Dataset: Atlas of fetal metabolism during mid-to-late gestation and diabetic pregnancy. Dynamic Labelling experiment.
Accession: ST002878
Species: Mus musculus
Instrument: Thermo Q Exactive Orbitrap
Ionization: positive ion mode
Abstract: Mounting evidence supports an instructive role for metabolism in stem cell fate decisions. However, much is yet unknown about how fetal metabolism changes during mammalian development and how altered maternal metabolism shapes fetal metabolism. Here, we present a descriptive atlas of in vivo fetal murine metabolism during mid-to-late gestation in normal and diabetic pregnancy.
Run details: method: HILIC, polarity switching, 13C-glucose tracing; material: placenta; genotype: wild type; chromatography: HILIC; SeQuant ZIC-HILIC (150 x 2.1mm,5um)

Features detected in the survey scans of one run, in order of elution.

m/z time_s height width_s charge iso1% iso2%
88.0761 1215 8.7e4 20 - - -
356.8908 1215 5.0e3 338 - - -
299.9562 1215 4.7e3 256 - - -
209.0597 1215 2.9e3 30 - - -
291.1694 1215 2.4e3 33 - - -
120.0237 1218 8.8e4 193 - - -
112.0755 1218 5.3e3 20 - - -
206.0892 1218 3.4e3 17 - - -
290.8835 1218 3.2e3 33 - - -
108.0446 1218 2.9e3 23 - - -
131.0815 1218 2.9e3 26 - - -
374.9025 1222 8.8e4 358 - - -
95.0607 1222 7.6e4 53 - - -
612.8170 1222 6.0e3 284 - - -
300.9093 1222 3.5e3 90 - - -
138.0912 1222 3.0e3 40 - - -
88.0761 1225 8.2e4 26 - - -
240.9429 1225 3.5e3 80 - - -
161.0500 1225 2.7e3 36 - - -
296.9254 1228 7.3e4 369 - - -
144.9273 1228 5.1e4 158 - - -
212.0592 1228 3.6e3 43 - - -
167.1428 1228 3.1e3 83 - - -
202.9335 1228 3.1e3 23 - - -
410.0172 1228 3.0e3 30 - - -
140.9713 1231 3.6e4 391 - - -
382.8446 1231 4.0e3 73 - - -
422.8379 1231 3.7e3 30 - - -
200.1280 1231 3.6e3 89 - - -
322.9046 1231 3.3e3 43 - - -
137.0708 1231 3.1e3 63 - - -
440.8741 1231 2.9e3 30 - - -
218.9484 1235 4.0e4 387 - - -
112.0757 1235 5.6e3 20 - - -
476.8367 1235 4.7e3 249 - - -
244.9449 1235 4.5e3 363 - - -
112.1084 1235 3.4e3 53 - - -
96.0447 1235 2.9e3 114 - - -
236.0810 1238 5.8e3 298 - - -
366.8690 1238 4.1e3 30 - - -
200.9382 1238 3.7e3 36 - - -
534.8400 1238 3.5e3 30 - - -
87.0445 1238 3.1e3 43 - - -
278.9149 1241 6.7e3 359 - - -
314.1784 1241 3.6e3 83 - - -
78.9562 1241 3.4e3 30 - - -
317.9417 1241 2.7e3 59 - - -
171.1203 1241 2.5e3 26 - - -
120.0236 1245 8.8e4 26 - - -
95.0607 1245 7.0e4 66 - - -
400.8819 1245 1.1e4 348 - - -
585.9893 1245 5.5e3 331 - - -
188.1283 1245 3.3e3 80 - - -
445.1638 1248 2.9e4 179 1 16 -
158.0963 1248 2.9e3 16 - - -
152.0704 1251 2.8e3 27 - - -
193.0946 1254 7.9e4 337 1 10 -
236.0724 1254 3.0e4 389 - - -
112.0758 1254 5.9e3 33 - - -
212.1277 1254 4.8e3 50 - - -
155.1178 1254 3.3e3 23 - - -
88.0761 1258 8.1e4 40 - - -
136.0214 1258 4.9e4 66 - - -
300.9219 1258 1.1e4 273 - - -
160.9667 1258 3.4e3 116 - - -
691.7921 1258 3.3e3 63 - - -
279.1006 1258 3.0e3 20 - - -
375.9364 1261 2.0e4 331 - - -
353.9203 1261 7.1e3 215 - - -
317.9333 1261 4.1e3 179 - - -
238.9347 1261 3.3e3 23 - - -
410.0172 1261 3.3e3 49 - - -
173.0167 1264 5.4e3 205 - - -
234.1332 1264 4.4e3 428 - - -
204.1228 1264 4.2e3 145 - - -
275.9563 1264 2.8e3 30 - - -
120.0236 1268 9.5e4 27 - - -
378.8996 1268 2.5e4 310 - - -
209.0685 1268 1.9e4 276 - - -
335.9439 1268 6.5e3 215 - - -
215.1022 1268 6.0e3 311 - - -
368.8943 1268 4.4e3 202 - - -
352.9705 1268 3.6e3 66 - - -
277.0942 1268 3.4e3 43 - - -
154.0531 1268 3.3e3 33 - - -
357.9259 1268 3.0e3 27 - - -
256.9831 1271 2.6e4 276 - - -
144.0428 1271 6.9e3 352 - - -
223.9799 1271 5.0e3 284 - - -
454.8553 1271 4.9e3 215 - - -
274.9313 1271 3.7e3 80 - - -
293.9462 1271 3.0e3 27 - - -
101.0793 1271 2.8e3 30 - - -
198.0007 1274 5.5e4 311 - - -
423.1817 1274 7.8e3 145 - - -
126.0549 1274 5.2e3 116 - - -
438.8830 1274 4.8e3 270 - - -
454.8137 1274 3.3e3 56 - - -
156.0420 1274 2.9e3 69 - - -
206.0667 1274 2.7e3 66 - - -
